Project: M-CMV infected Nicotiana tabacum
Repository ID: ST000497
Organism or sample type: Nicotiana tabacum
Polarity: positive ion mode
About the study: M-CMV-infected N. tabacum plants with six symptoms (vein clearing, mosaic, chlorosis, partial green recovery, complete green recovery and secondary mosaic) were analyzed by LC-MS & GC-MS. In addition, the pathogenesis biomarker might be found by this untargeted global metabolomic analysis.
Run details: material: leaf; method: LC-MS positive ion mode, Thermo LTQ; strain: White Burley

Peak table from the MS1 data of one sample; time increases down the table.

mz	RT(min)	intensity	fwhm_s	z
319.3	2.19	2.5e5	2	1
300.4	2.19	1.2e5	1	-
599.6	2.20	6.4e4	1	1
161.1	2.21	3.0e5	2	1
210.2	2.24	7.9e6	2	1
419.2	2.24	1.5e6	2	1
209.3	2.24	1.1e6	2	-
232.2	2.24	7.0e4	2	1
488.1	2.24	6.3e4	2	1
418.1	2.25	2.5e5	2	-
579.2	2.25	1.1e5	1	1
392.3	2.25	6.1e4	2	1
208.3	2.25	6.0e4	2	-
387.2	2.26	7.0e4	2	1
205.1	2.26	5.6e5	2	1
316.3	2.28	4.4e5	2	1
298.2	2.29	8.9e4	2	1
442.0	2.31	6.3e4	2	-
130.1	2.32	1.2e6	2	1
300.4	2.33	1.5e5	2	-
301.2	2.33	6.5e4	2	-
545.1	2.33	1.5e5	1	1
387.1	2.35	2.2e5	2	1
392.3	2.35	6.4e4	2	1
231.2	2.36	1.3e5	2	1
318.2	2.37	1.3e5	2	1
262.3	2.48	9.1e4	2	1
114.0	2.52	3.1e5	2	1
300.2	2.53	7.9e4	2	-
304.1	2.57	8.1e4	24	-
197.1	2.62	6.7e5	2	-
198.0	2.62	2.1e5	2	1
409.3	2.62	9.5e4	2	1
404.0	2.63	2.9e5	2	1
187.1	2.63	1.9e5	3	1
192.1	2.63	9.3e4	2	-
291.1	2.63	8.8e4	2	1
284.1	2.63	7.0e4	2	1
169.1	2.64	3.3e6	2	1
168.2	2.64	4.0e5	2	-
191.1	2.64	3.3e5	2	-
96.1	2.64	2.8e5	30	-
359.1	2.64	1.9e5	1	-
360.1	2.64	8.3e4	2	1
329.2	2.65	9.3e4	2	1
324.2	2.65	8.9e4	2	1
254.2	2.65	7.6e4	2	1
439.3	2.66	5.7e4	2	-
201.9	2.66	6.0e5	2	1
185.2	2.67	8.9e6	2	1
368.9	2.67	1.8e6	1	1
207.1	2.67	8.7e5	2	1
391.0	2.67	7.6e5	2	1
390.4	2.67	2.0e5	3	-
623.1	2.67	1.3e5	2	1
606.1	2.67	7.4e4	2	-
201.2	2.67	7.5e4	3	-
206.1	2.67	6.1e4	2	-
357.4	2.69	6.3e4	1	-
195.9	2.72	1.0e5	4	-
344.2	2.73	9.2e4	2	1
200.0	2.77	2.3e7	2	1
202.0	2.77	7.3e6	2	1
398.3	2.77	1.2e5	2	-
477.9	2.77	1.0e5	2	1
272.9	2.77	8.2e4	2	1
406.3	2.77	7.6e4	3	-
398.9	2.77	6.0e5	2	1
400.9	2.77	3.6e5	2	1
222.1	2.77	1.7e5	2	1
331.2	2.77	1.3e5	2	1
430.4	2.80	8.9e4	2	1
102.0	2.80	1.6e5	121	-
169.1	2.83	1.4e5	4	-
266.1	2.83	7.4e4	2	1
370.1	2.83	7.2e4	2	1
312.1	2.84	1.0e5	2	1
257.2	2.85	6.6e4	2	1
420.2	2.86	1.2e5	2	1
188.1	2.87	6.3e4	2	-
288.1	2.88	2.8e5	2	1
293.2	2.88	7.0e4	2	1
388.3	2.89	9.0e4	2	1
312.2	2.90	1.2e5	2	-
700.2	2.90	8.6e4	2	1
96.0	2.92	2.4e5	7	-
217.2	2.92	6.9e4	2	-
365.2	2.96	1.0e5	2	1
377.3	2.96	2.1e5	2	1
95.7	2.96	1.3e5	4	-
244.1	2.98	6.5e6	2	1
246.1	2.98	6.2e6	2	1
488.8	2.98	2.6e5	2	1
490.8	2.98	1.3e5	2	1
486.9	2.98	1.1e5	2	-
489.9	2.98	8.5e4	2	-
266.0	2.98	7.2e4	2	1
268.0	2.98	7.1e4	2	1
431.4	2.98	6.1e4	2	-
374.3	2.99	1.4e5	2	1
231.2	3.00	6.0e4	2	-
369.1	3.00	6.3e4	2	1
198.1	3.03	1.3e5	3	-
196.1	3.03	3.9e5	2	-
197.1	3.03	3.2e5	2	-
218.2	3.03	7.2e4	2	-
443.5	3.03	6.9e4	2	1
432.3	3.04	2.2e5	2	1
195.3	3.04	6.4e4	4	-
406.2	3.05	2.0e5	2	1
411.4	3.05	8.5e4	2	1
401.1	3.10	9.0e4	7	1
201.2	3.11	1.1e5	2	-
423.3	3.14	7.3e4	2	1
238.3	3.15	1.2e5	2	1
537.1	3.16	1.7e5	2	1
476.4	3.16	7.3e4	2	1
95.7	3.18	1.1e5	3	-
96.1	3.21	2.5e5	7	-
234.1	3.22	7.7e6	2	1
455.1	3.22	4.7e5	2	1
239.1	3.22	3.8e5	2	1
449.6	3.22	5.7e4	2	-
217.2	3.22	1.3e6	2	1
188.1	3.25	2.6e5	2	1
210.1	3.25	9.0e4	2	-
266.2	3.27	5.8e5	2	1
271.1	3.27	1.3e5	2	-
172.2	3.27	8.6e4	3	-
520.5	3.28	5.8e4	2	1
236.1	3.29	2.1e6	2	1
241.1	3.29	2.3e5	2	1
159.1	3.29	1.6e5	2	1
218.8	3.29	8.1e4	2	-
321.1	3.33	1.5e5	2	1
343.3	3.33	6.0e4	2	1
704.1	3.35	6.0e4	2	1
304.1	3.36	8.9e4	22	-
473.5	3.38	1.2e5	2	1
321.1	3.39	9.6e4	2	1
270.2	3.40	1.2e5	3	1
151.1	3.45	9.2e5	2	1
150.1	3.46	7.6e4	3	-
197.1	3.46	1.7e5	2	-
326.1	3.49	6.6e4	2	-
389.4	3.52	6.0e5	2	-
390.4	3.52	3.1e5	2	1
388.3	3.52	6.5e4	2	-
218.3	3.53	8.7e5	2	1
315.3	3.57	5.9e4	2	-
199.0	3.59	4.3e6	2	1
447.1	3.59	5.9e4	3	-
203.0	3.60	4.2e6	2	1
182.2	3.60	1.4e6	2	1
383.0	3.60	3.5e5	2	-
384.0	3.60	1.7e5	2	1
136.1	3.60	1.6e5	4	1
446.1	3.60	8.1e4	3	-
415.2	3.60	6.6e4	2	-
219.1	3.60	5.7e4	3	-
198.0	3.60	1.5e7	3	-
181.1	3.60	5.5e6	2	-
180.2	3.60	1.6e6	2	-
135.1	3.60	5.8e5	3	-
179.2	3.60	2.3e5	2	-
377.7	3.60	2.2e5	2	1
151.1	3.60	1.9e5	4	-
152.2	3.60	7.0e4	3	-
420.4	3.60	6.4e4	1	1
262.3	3.61	6.5e5	2	1
202.2	3.61	2.7e5	2	-
377.1	3.61	1.0e5	3	-
134.2	3.62	7.1e4	3	-
174.3	3.62	1.0e5	2	1
841.5	3.63	6.7e4	2	1
95.5	3.64	6.7e4	5	-
322.2	3.66	9.4e4	2	1
306.4	3.66	8.3e4	2	1
519.1	3.68	8.5e4	2	1
823.3	3.69	6.3e4	2	1
522.5	3.75	2.5e5	2	-
523.4	3.75	1.9e5	2	1
371.1	3.75	1.4e5	2	1
393.3	3.75	1.1e5	2	1
839.2	3.77	1.2e5	2	1
316.1	3.81	1.5e5	2	1
280.1	3.81	1.3e5	3	1
95.6	3.81	1.3e5	4	-
321.3	3.81	9.5e4	2	1
150.1	3.83	5.6e5	2	-
151.1	3.83	1.6e5	3	-
180.0	3.84	2.4e5	3	-
254.1	3.86	1.1e5	2	1
239.2	3.87	5.9e4	2	-
821.2	3.89	6.3e4	2	1
457.1	3.90	1.3e5	2	1
473.9	3.90	5.7e4	2	-
373.1	3.91	7.0e4	3	1
479.4	3.91	6.3e4	2	1
395.4	3.91	5.8e4	2	1
194.1	3.92	1.9e5	2	-
228.1	3.92	7.4e4	2	1
95.7	3.96	1.4e5	7	-
206.1	3.97	1.5e5	2	1
304.1	3.98	1.0e5	33	-
301.2	3.99	1.9e5	2	-
195.9	3.99	9.2e4	31	-
302.2	3.99	9.0e4	2	-
325.3	3.99	8.6e4	2	1
324.3	4.00	1.5e5	3	-
300.2	4.00	1.0e5	2	-
319.1	4.00	8.5e4	2	-
626.2	4.00	7.0e4	2	1
625.2	4.00	6.9e4	2	-
195.1	4.00	9.2e4	3	-
190.1	4.01	8.0e4	3	-
172.2	4.01	6.8e4	3	-
459.2	4.06	8.3e4	2	1
823.2	4.06	4.5e5	2	1
845.5	4.06	1.6e5	2	1
404.4	4.08	5.7e4	3	1
822.2	4.11	1.1e5	2	-
181.1	4.12	4.4e5	3	-
821.2	4.12	3.6e5	2	1
843.4	4.12	1.0e5	2	1
278.3	4.16	4.8e6	2	1
591.1	4.16	6.2e4	2	1
547.5	4.17	8.1e4	3	-
548.2	4.17	4.4e5	2	1
553.4	4.17	1.3e5	2	1
209.1	4.17	9.5e4	2	-
531.3	4.17	8.6e4	2	1
547.1	4.17	5.8e4	3	-
348.2	4.19	8.6e4	2	1
805.4	4.19	5.7e4	3	1
342.2	4.21	1.5e5	2	1
407.3	4.21	7.7e4	2	1
212.0	4.23	1.2e6	2	1
195.2	4.23	1.9e5	2	-
211.2	4.23	1.2e5	3	-
217.1	4.23	7.1e4	3	-
194.1	4.23	6.0e4	3	-
250.1	4.24	6.8e4	2	1
549.2	4.26	1.0e5	2	1
450.3	4.28	6.2e5	2	1
246.3	4.28	4.6e5	2	1
455.4	4.28	4.4e5	2	1
954.5	4.28	1.1e5	2	1
807.4	4.29	7.6e4	2	1
290.4	4.31	2.8e5	2	1
318.1	4.32	1.5e5	2	1
323.3	4.32	6.3e4	2	1
96.7	4.33	1.3e6	146	-
334.4	4.33	6.0e4	2	1
359.3	4.34	1.3e5	2	1
488.2	4.34	7.2e4	2	1
202.2	4.36	6.4e4	2	-
96.1	4.36	3.1e5	3	-
357.3	4.36	1.2e5	2	1
372.2	4.37	9.2e4	2	1
95.6	4.41	1.3e5	4	-
807.4	4.45	2.3e6	2	1
829.5	4.45	7.1e5	2	1
96.0	4.45	3.3e5	3	-
851.4	4.45	9.0e4	3	1
954.5	4.48	1.6e5	2	1
95.6	4.51	1.8e5	4	-
97.8	4.51	5.7e4	133	-
403.4	4.54	1.2e5	2	1
374.2	4.56	8.1e4	2	1
96.1	4.56	3.7e5	3	-
470.3	4.57	1.8e6	2	1
475.4	4.57	7.2e5	2	1
394.3	4.58	2.5e5	2	1
399.4	4.58	1.4e5	2	1
453.3	4.58	5.7e4	2	1
293.3	4.60	1.4e5	2	1
288.1	4.60	1.1e5	2	1
827.5	4.61	6.3e4	2	1
805.4	4.61	1.8e5	2	1
226.0	4.62	7.2e6	2	1
209.2	4.62	8.4e5	2	-
210.2	4.62	2.3e5	2	1
232.2	4.62	1.1e5	2	-
208.2	4.63	6.8e5	2	-
231.1	4.63	3.5e5	2	-
207.3	4.63	8.6e4	2	-
224.2	4.63	7.2e4	2	-
433.5	4.63	6.7e4	4	-
490.2	4.64	5.1e5	2	1
495.3	4.64	1.1e5	2	1
390.3	4.64	8.3e4	3	-
95.5	4.65	1.1e5	5	-
389.2	4.65	6.9e4	2	-
502.1	4.66	1.7e5	3	1
507.5	4.66	9.7e4	2	1
331.1	4.67	2.2e5	2	-
314.3	4.67	2.1e5	2	-
315.2	4.67	1.3e5	2	1
332.1	4.67	1.2e5	2	1
268.2	4.68	1.1e5	2	-
336.3	4.68	9.5e4	2	-
507.5	4.75	2.9e5	2	1
502.2	4.75	2.1e5	2	1
287.2	4.75	5.6e4	3	-
95.6	4.76	1.1e5	5	-
805.4	4.77	6.0e5	2	1
827.6	4.77	1.7e5	2	1
216.1	4.77	1.0e5	2	-
274.4	4.77	2.1e6	2	1
318.4	4.78	9.5e5	2	1
362.5	4.79	1.5e5	2	1
288.4	4.80	1.0e5	2	1
346.2	4.82	2.6e6	2	1
351.4	4.82	7.8e5	2	1
230.3	4.82	3.1e5	2	1
293.2	4.82	9.4e4	2	1
701.3	4.82	5.9e4	2	-
679.1	4.83	4.1e5	1	1
96.0	4.83	3.1e5	8	-
158.2	4.83	1.5e5	2	-
213.1	4.83	1.2e5	2	-
311.2	4.83	1.1e5	2	1
673.8	4.83	9.8e4	2	-
95.4	4.84	6.9e4	8	-
186.3	4.85	6.0e5	2	1
288.4	4.85	6.0e5	2	1
244.2	4.85	3.8e5	2	1
266.3	4.85	9.9e4	2	1
228.2	4.88	3.4e5	2	1
282.3	4.88	1.9e5	2	1
244.3	4.89	1.1e5	2	-
288.4	4.91	1.3e6	2	1
372.1	4.91	9.2e4	2	-
377.4	4.91	7.4e4	2	1
93.0	4.91	7.3e4	97	-
345.4	4.92	1.1e5	2	-
287.3	4.92	1.0e5	2	-
244.4	4.93	1.5e5	2	-
393.4	4.94	5.1e5	3	1
388.1	4.94	1.2e5	3	1
195.1	4.94	7.1e4	3	-
291.3	4.95	9.1e4	2	1
356.2	4.95	7.4e4	3	-
197.1	4.95	7.3e4	3	-
739.1	4.95	5.8e4	2	-
404.1	4.96	1.3e6	2	1
348.2	4.96	1.0e6	2	1
353.4	4.96	3.6e5	2	1
409.4	4.96	1.9e5	2	1
213.1	4.96	7.3e4	2	-
778.9	4.96	6.9e4	1	-
387.3	4.96	5.8e4	2	-
225.3	4.96	1.9e5	2	1
599.6	4.96	9.1e4	3	1
371.3	4.96	6.8e4	2	-
302.5	4.97	6.8e5	2	1
346.5	4.97	4.2e5	2	1
390.5	4.97	9.7e4	1	-
258.4	4.98	8.9e4	2	-
507.5	5.00	1.1e5	2	1
502.1	5.00	1.0e5	2	1
996.5	5.00	9.4e4	3	1
995.9	5.00	9.9e4	2	-
183.2	5.00	5.8e4	2	-
316.5	5.01	1.1e6	2	1
995.0	5.01	6.8e4	1	-
95.8	5.02	1.8e5	3	-
272.4	5.03	8.4e4	3	1
361.4	5.03	2.5e5	3	1
356.2	5.03	2.3e5	3	1
318.5	5.03	1.3e5	2	1
345.4	5.03	8.1e4	4	-
311.2	5.05	1.5e5	2	-
374.6	5.05	1.5e5	2	1
330.5	5.05	2.6e5	2	1
990.8	5.05	1.1e5	2	1
483.4	5.05	1.0e5	2	1
478.3	5.05	7.9e4	2	1
284.5	5.05	7.9e4	3	-
328.2	5.07	2.2e5	2	1
333.4	5.07	1.0e5	3	-
275.2	5.08	1.6e5	2	1
631.5	5.08	2.2e5	2	1
626.2	5.08	1.7e5	2	1
381.4	5.10	5.8e4	2	1
96.1	5.11	3.5e5	6	-
343.4	5.11	6.0e4	2	-
358.6	5.11	5.8e4	3	-
332.0	5.12	3.3e5	1	1
337.2	5.12	2.2e5	2	-
287.3	5.12	8.8e4	2	-
294.2	5.13	6.6e4	2	-
432.1	5.13	3.0e6	2	1
437.4	5.13	6.1e5	2	1
852.2	5.13	1.1e5	2	1
248.1	5.13	1.0e5	2	-
415.3	5.13	7.5e4	2	1
847.1	5.13	7.3e4	2	-
303.4	5.14	1.2e5	2	-
